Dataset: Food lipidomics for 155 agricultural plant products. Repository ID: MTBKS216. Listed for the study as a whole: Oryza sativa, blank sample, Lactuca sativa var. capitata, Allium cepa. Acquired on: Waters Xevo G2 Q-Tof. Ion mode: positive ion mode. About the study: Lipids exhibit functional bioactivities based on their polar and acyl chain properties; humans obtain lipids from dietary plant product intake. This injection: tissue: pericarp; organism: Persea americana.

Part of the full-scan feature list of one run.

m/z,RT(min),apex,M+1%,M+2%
450.3553,10.36,7.5e2,-,-
836.7708,10.36,5.4e2,-,-
903.8010,10.36,4.9e2,-,-
901.8005,10.36,4.9e2,-,-
960.8822,10.36,4.8e2,-,-
444.4038,10.36,4.4e2,-,-
149.9323,10.37,1.5e3,-,-
926.8422,10.37,1.3e3,-,-
902.8174,10.37,7.8e2,-,-
1156.0372,10.37,6.6e2,-,-
1107.0233,10.37,4.4e2,-,-
876.7970,10.37,1.2e3,-,-
972.8746,10.37,6.8e2,-,-
400.3503,10.37,5.7e2,-,-
441.2989,10.37,5.5e2,-,-
974.9022,10.37,5.1e2,-,-
959.8833,10.38,5.7e2,-,-
824.7458,10.38,5.0e2,-,-
103.1125,10.38,8.0e2,-,-
504.3087,10.38,5.2e2,-,-
820.7381,10.38,4.8e2,-,-
100.0781,10.38,4.8e2,-,-
951.8270,10.39,7.0e2,-,-
128.1067,10.39,6.8e2,-,-
796.7382,10.39,6.4e2,22,-
822.7545,10.39,6.4e2,-,-
1157.0091,10.39,5.2e2,-,-
400.3408,10.39,7.3e2,-,-
927.8537,10.39,6.9e2,57,-
517.2884,10.39,6.3e2,-,-
920.8185,10.39,5.3e2,-,-
102.0912,10.39,5.2e2,-,-
441.2906,10.39,5.1e2,-,-
228.1965,10.40,2.3e3,-,-
420.3195,10.40,1.8e3,27,-
190.9589,10.40,1.5e3,-,-
850.8035,10.40,5.0e2,-,-
149.0247,10.40,1.1e3,-,-
1134.9625,10.40,4.9e2,-,-
1155.0161,10.40,1.3e3,-,-
279.1585,10.40,1.1e3,-,-
926.8545,10.40,7.6e2,-,-
449.3363,10.40,7.1e2,-,-
824.7614,10.40,5.0e2,83,-
978.8817,10.40,4.4e2,-,-
107.9678,10.40,4.3e2,-,-
948.8767,10.41,9.6e2,-,-
810.7496,10.41,5.0e2,-,-
985.9012,10.41,1.4e3,-,-
825.7750,10.41,7.8e2,-,-
444.4016,10.41,5.4e2,-,-
118.0839,10.42,8.9e2,-,-
1156.0015,10.42,8.8e2,-,-
902.8154,10.42,5.9e2,-,-
421.3275,10.42,4.5e2,-,-
823.7466,10.42,4.6e2,-,-
796.7261,10.42,4.5e2,-,-
908.8410,10.43,1.8e3,-,-
984.8986,10.43,1.5e3,-,-
874.7773,10.43,7.9e2,-,-
519.2908,10.43,7.4e2,-,-
978.8381,10.43,6.2e2,-,-
384.3431,10.43,5.9e2,-,-
918.8038,10.43,4.3e2,-,-
171.1481,10.43,1.2e3,-,-
877.8147,10.43,8.2e2,53,-
450.3509,10.43,7.4e2,-,-
1048.9021,10.43,6.4e2,105,92
1013.9159,10.43,6.1e2,-,-
128.1103,10.44,7.1e2,-,-
400.3520,10.44,5.2e2,-,-
517.3050,10.44,4.3e2,-,-
111.0935,10.44,5.9e2,-,-
1156.0575,10.44,4.5e2,-,-
1013.8980,10.45,1.7e3,-,-
986.9019,10.45,4.9e2,-,-
908.8585,10.46,2.1e3,72,-
392.2832,10.46,1.4e3,18,-
977.8716,10.46,7.0e2,50,-
433.3314,10.46,5.8e2,-,-
478.3837,10.46,5.4e2,-,-
1014.9256,10.46,1.4e3,-,-
427.3734,10.46,1.3e3,-,-
103.1113,10.46,7.8e2,-,-
848.7687,10.46,7.7e2,60,-
417.2796,10.46,7.1e2,-,-
116.1077,10.46,6.2e2,-,-
874.7617,10.46,5.5e2,-,-
1016.9492,10.46,5.0e2,-,-
449.3463,10.46,4.5e2,-,-
850.7743,10.47,1.1e3,-,-
977.8451,10.47,1.0e3,58,23
1157.0170,10.47,6.1e2,-,-
441.2941,10.47,6.1e2,-,-
875.7758,10.47,9.7e2,-,-
902.7999,10.47,7.1e2,-,-
128.1034,10.47,6.1e2,-,-
904.8125,10.47,5.4e2,-,-
190.9570,10.48,1.3e3,-,-
195.1251,10.48,6.7e2,-,-
1181.0204,10.48,5.2e2,-,-
156.1095,10.48,5.0e2,-,-
416.3707,10.48,4.6e2,-,-
937.8863,10.48,7.9e2,-,-
949.8886,10.48,7.6e2,-,-
421.3164,10.48,5.8e2,-,-
910.8660,10.48,4.6e2,-,-
149.9343,10.49,1.4e3,-,-
517.2937,10.49,7.1e2,-,-
413.2654,10.49,6.5e2,-,-
947.8582,10.49,4.8e2,-,-
103.1144,10.49,8.1e2,-,-
519.2907,10.49,5.4e2,-,-
338.3369,10.49,5.1e2,-,-
824.7732,10.49,4.6e2,-,-
974.9118,10.50,1.3e3,-,-
977.9212,10.50,7.9e2,-,-
1001.9197,10.50,5.4e2,-,-
851.7712,10.50,4.7e2,-,-
478.3723,10.50,4.5e2,-,-
975.9023,10.50,2.1e3,72,-
1013.8963,10.50,8.4e2,-,-
848.7753,10.50,5.5e2,-,-
909.8295,10.51,8.7e2,-,-
902.8142,10.51,7.7e2,-,-
937.8710,10.51,6.3e2,-,-
1000.9548,10.51,5.6e2,-,-
1001.9455,10.51,4.7e2,-,-
114.0925,10.51,1.6e3,-,-
939.8384,10.51,1.2e3,69,21
102.0956,10.52,4.4e2,-,-
309.2218,10.53,8.0e2,-,-
987.9020,10.53,5.0e2,-,-
384.3459,10.54,5.3e2,-,-
177.0559,10.54,4.4e2,-,-
981.7925,10.55,6.1e2,-,-
111.0874,10.55,4.9e2,-,-
937.9067,10.55,4.7e2,-,-
441.2966,10.55,4.6e2,38,-
976.8776,10.57,5.8e2,-,-
111.0942,10.57,4.3e2,-,-
981.8283,10.58,7.2e2,-,-
848.7650,10.58,6.4e2,-,-
1016.9120,10.58,5.5e2,-,-
478.3773,10.58,5.3e2,-,-
808.7325,10.58,4.4e2,-,-
1002.9300,10.59,2.3e3,64,25
965.8438,10.59,1.9e3,76,29
190.9598,10.59,1.1e3,-,-
450.3365,10.60,7.3e2,-,-
998.9079,10.60,2.3e3,62,-
293.1756,10.60,6.2e2,-,-
441.3062,10.60,4.5e2,-,-
433.3287,10.60,4.5e2,-,-
966.8375,10.61,1.7e3,-,-
850.7881,10.61,9.9e2,-,-
103.1127,10.61,9.4e2,-,-
449.3370,10.62,6.1e2,-,-
1031.9322,10.62,4.8e2,-,-
371.1007,10.62,4.5e2,-,-
229.1949,10.64,8.0e2,-,-
517.2969,10.64,6.7e2,-,-
338.3435,10.64,5.0e2,-,-
420.3155,10.66,1.9e3,-,-
848.7381,10.66,5.4e2,-,-
441.2955,10.66,5.0e2,-,-
876.7833,10.67,1.1e3,-,-
147.9347,10.67,1.0e3,-,-
874.7911,10.67,7.8e2,-,-
846.7474,10.67,6.7e2,-,-
156.1135,10.67,4.4e2,-,-
1104.9994,10.67,1.3e3,62,48
413.2625,10.67,5.3e2,-,-
849.7820,10.67,4.8e2,-,-
935.8847,10.67,4.5e2,-,-
1131.0189,10.68,2.5e3,87,-
991.8613,10.68,1.9e3,53,-
886.8291,10.68,7.7e2,61,-
876.7961,10.69,1.1e3,-,-
478.3885,10.69,5.2e2,-,-
142.9401,10.69,4.8e2,-,-
1027.9338,10.70,2.4e3,89,48
927.8504,10.70,7.5e2,-,-
1158.0656,10.71,6.6e2,-,-
1000.9050,10.72,4.4e2,-,-
519.2988,10.73,4.8e2,-,-
989.9182,10.74,1.4e3,84,-
975.8801,10.74,7.2e2,-,-
922.8667,10.74,1.3e3,75,-
167.0333,10.74,8.1e2,-,-
413.2709,10.74,6.0e2,-,-
851.7703,10.74,4.7e2,-,-
912.8568,10.74,4.3e2,-,-
794.7272,10.75,4.5e2,-,-
279.1595,10.76,9.0e2,-,-
427.3729,10.76,8.8e2,-,-
1159.0489,10.76,8.4e2,-,-
988.9390,10.76,7.8e2,-,-
128.1078,10.76,4.9e2,-,-
520.2961,10.76,4.6e2,-,-
116.1118,10.76,4.3e2,-,-
392.2864,10.76,1.8e3,-,-
874.7794,10.76,1.1e3,-,-
903.8069,10.76,6.3e2,-,-
450.3527,10.76,5.9e2,-,-
164.9223,10.76,5.4e2,-,-
849.7814,10.76,5.0e2,-,-
1016.9287,10.77,7.9e2,-,-
991.9147,10.77,5.5e2,-,-
310.2255,10.77,4.3e2,-,-
1015.9551,10.77,6.4e2,-,-
836.7824,10.77,5.6e2,-,-
923.8875,10.77,5.1e2,-,-
444.4112,10.77,5.1e2,-,-
149.0241,10.78,1.0e3,-,-
960.8822,10.78,7.4e2,-,-
877.7991,10.78,6.3e2,-,-
190.9539,10.78,1.4e3,-,-
990.9380,10.78,1.2e3,-,-
850.7864,10.78,7.5e2,-,-
822.7499,10.78,7.0e2,-,-
251.1878,10.78,4.9e2,-,-
796.7368,10.78,4.4e2,-,-
1157.0350,10.79,2.0e3,65,-
902.8347,10.79,6.6e2,-,-
1013.9076,10.79,5.5e2,-,-
102.0938,10.79,5.4e2,-,-
413.2566,10.79,5.0e2,-,-
393.2909,10.79,4.6e2,-,-
124.0734,10.79,4.5e2,-,-
902.8182,10.79,5.0e2,45,-
936.8853,10.79,4.7e2,-,-
953.8582,10.80,5.1e2,-,-
962.8936,10.80,4.8e2,-,-
171.1501,10.80,1.5e3,-,-
1125.0385,10.80,1.3e3,99,-
199.1707,10.80,5.0e2,-,-
808.7320,10.80,5.0e2,36,-
876.8079,10.81,9.7e2,-,-
1017.9071,10.81,8.3e2,-,-
848.7510,10.81,5.3e2,-,-
1015.9329,10.82,1.8e3,-,-
433.3147,10.82,8.0e2,-,-
1183.0669,10.82,7.5e2,-,-
850.7719,10.83,1.1e3,-,-
979.8685,10.84,1.3e3,69,-
517.2826,10.84,5.8e2,-,-
195.1205,10.84,5.2e2,-,-
874.7910,10.85,7.8e2,-,-
1157.0251,10.85,6.0e2,-,-
1016.9420,10.85,1.9e3,48,-
977.9029,10.85,8.5e2,-,-
820.7179,10.85,6.0e2,-,-
164.9615,10.85,5.2e2,-,-
444.3921,10.85,4.5e2,-,-
876.7932,10.86,1.0e3,-,-
1125.0606,10.86,6.0e2,-,-
967.8916,10.86,5.2e2,-,-
129.1035,10.87,1.3e3,-,-
966.9098,10.87,7.4e2,-,-
421.3264,10.87,5.5e2,-,-
457.2747,10.87,5.2e2,-,-
1012.9156,10.87,2.3e3,78,27
875.7874,10.87,4.8e2,-,-
881.7814,10.87,4.4e2,-,-
441.2949,10.88,6.6e2,-,-
229.2011,10.88,5.2e2,-,-
124.0763,10.88,4.6e2,-,-
190.9586,10.88,1.4e3,-,-
413.2658,10.88,5.7e2,-,-
338.3394,10.88,4.8e2,-,-
900.7851,10.88,4.6e2,-,-
171.1400,10.88,6.9e2,-,-
902.7908,10.88,5.2e2,-,-
433.3271,10.88,4.6e2,-,-
477.3599,10.89,9.8e2,-,-
103.1133,10.89,9.2e2,-,-
449.3399,10.89,8.8e2,-,-
979.8494,10.89,7.7e2,-,-
977.9208,10.89,7.5e2,-,-
517.2953,10.89,5.3e2,-,-
118.0905,10.89,7.7e2,-,-
226.1756,10.89,5.6e2,-,-
875.7701,10.89,4.4e2,-,-
129.0998,10.90,1.2e3,-,-
449.3248,10.90,6.5e2,-,-
1017.9365,10.90,4.9e2,-,-
198.1637,10.90,4.7e2,-,-
420.3180,10.91,2.3e3,-,-
850.7908,10.91,6.2e2,-,-
848.7599,10.91,5.2e2,82,-
433.3242,10.91,5.2e2,-,-
151.0976,10.91,4.8e2,-,-
228.1965,10.91,2.3e3,-,-
1012.9263,10.91,7.8e2,-,-
441.3024,10.91,6.1e2,-,-
877.8154,10.91,5.1e2,-,-
979.8816,10.91,8.9e2,-,-
977.9011,10.91,7.6e2,-,-
874.7759,10.91,7.3e2,-,-
517.3015,10.91,7.2e2,-,-
852.7994,10.91,6.3e2,-,-
1129.0411,10.93,1.5e3,-,-
171.1521,10.93,7.8e2,-,-
338.3414,10.93,7.1e2,-,-
171.1307,10.93,4.4e2,-,-
421.3214,10.93,4.3e2,-,-
142.9398,10.93,9.2e2,-,-
519.3081,10.93,8.4e2,-,-
980.8530,10.93,6.9e2,-,-
116.1088,10.93,6.0e2,-,-
1130.0667,10.93,9.3e2,-,-
156.1417,10.93,7.2e2,-,-
1043.9671,10.93,6.3e2,-,-
519.2986,10.93,5.8e2,-,-
102.0919,10.93,5.3e2,-,-
416.3703,10.94,5.2e2,-,-
271.2234,10.94,4.6e2,-,-
171.1478,10.95,9.0e2,-,-
1015.9529,10.95,7.7e2,-,-
477.3720,10.95,7.6e2,-,-
371.3161,10.95,7.2e2,-,-
504.3227,10.95,4.6e2,-,-
936.9168,10.95,8.3e2,-,-
1015.9213,10.95,5.5e2,-,-
877.7867,10.95,5.4e2,-,-
938.8847,10.95,4.8e2,-,-
823.7585,10.95,4.4e2,-,-
188.9584,10.96,1.6e3,-,-
1041.9451,10.96,1.1e3,-,-
846.7530,10.96,4.6e2,-,-
903.8241,10.96,4.4e2,-,-
427.3656,10.96,8.2e2,-,-
450.3514,10.96,6.5e2,-,-
1006.8755,10.96,4.6e2,-,-
420.3215,10.96,1.7e3,-,-
1042.9594,10.96,1.3e3,-,-
936.8880,10.97,2.3e3,64,-
1003.9234,10.97,1.1e3,-,-
392.2782,10.97,1.1e3,-,-
875.7827,10.97,9.9e2,-,-
975.8833,10.97,6.5e2,-,-
902.8149,10.97,5.8e2,-,-
279.1565,10.97,1.0e3,-,-
1006.9002,10.97,7.9e2,-,-
477.3641,10.97,7.6e2,-,-
1005.8829,10.97,7.3e2,-,-
371.0971,10.97,5.1e2,-,-
977.9252,10.98,8.5e2,-,-
441.2980,10.98,5.4e2,-,-
309.2211,10.98,4.6e2,-,-
166.9571,10.98,6.2e2,-,-
851.7847,10.98,5.5e2,-,-
384.3439,10.98,5.0e2,-,-
427.3757,10.99,1.3e3,33,-
965.9306,10.99,6.5e2,-,-
111.0922,10.99,5.9e2,-,-
116.1040,10.99,4.9e2,-,-
147.9322,11.00,1.8e3,-,-
114.0955,11.00,1.2e3,-,-
1005.9384,11.00,8.1e2,-,-
877.7955,11.00,4.9e2,-,-
968.8559,11.00,7.3e2,-,-
173.0817,11.00,7.0e2,-,-
199.1692,11.00,4.6e2,-,-
128.1082,11.01,6.8e2,-,-
848.7848,11.01,4.8e2,-,-
1003.9231,11.02,2.3e3,81,-
967.8665,11.03,1.3e3,-,-
149.0228,11.03,9.0e2,-,-
978.8555,11.05,1.2e3,-,-
1005.8820,11.05,5.2e2,-,-
420.3169,11.06,2.0e3,-,-
1010.8622,11.07,5.3e2,-,-
904.8269,11.07,4.5e2,-,-
1029.9453,11.08,2.7e3,97,-
399.3436,11.08,2.1e3,-,-
995.8799,11.08,6.5e2,-,-
156.1384,11.08,6.3e2,-,-
1032.9433,11.08,6.2e2,-,-
810.7315,11.08,6.0e2,-,-
164.9233,11.09,4.7e2,-,-
338.3453,11.09,4.7e2,-,-
1016.9666,11.09,4.7e2,-,-
1009.8562,11.10,5.3e2,-,-
226.1828,11.10,5.1e2,-,-
441.2929,11.10,4.8e2,-,-
428.3835,11.10,4.4e2,-,-
1003.9406,11.10,8.0e2,-,-
967.8389,11.10,6.1e2,-,-
371.3174,11.10,4.5e2,-,-
994.8799,11.11,1.5e3,-,-
874.7855,11.11,1.1e3,-,-
444.4111,11.11,5.7e2,-,-
1031.9754,11.12,1.2e3,-,-
433.3193,11.12,5.4e2,-,-
400.3511,11.12,5.2e2,-,-
450.3514,11.13,8.4e2,-,-
107.9679,11.13,4.3e2,-,-
384.3500,11.14,6.4e2,-,-
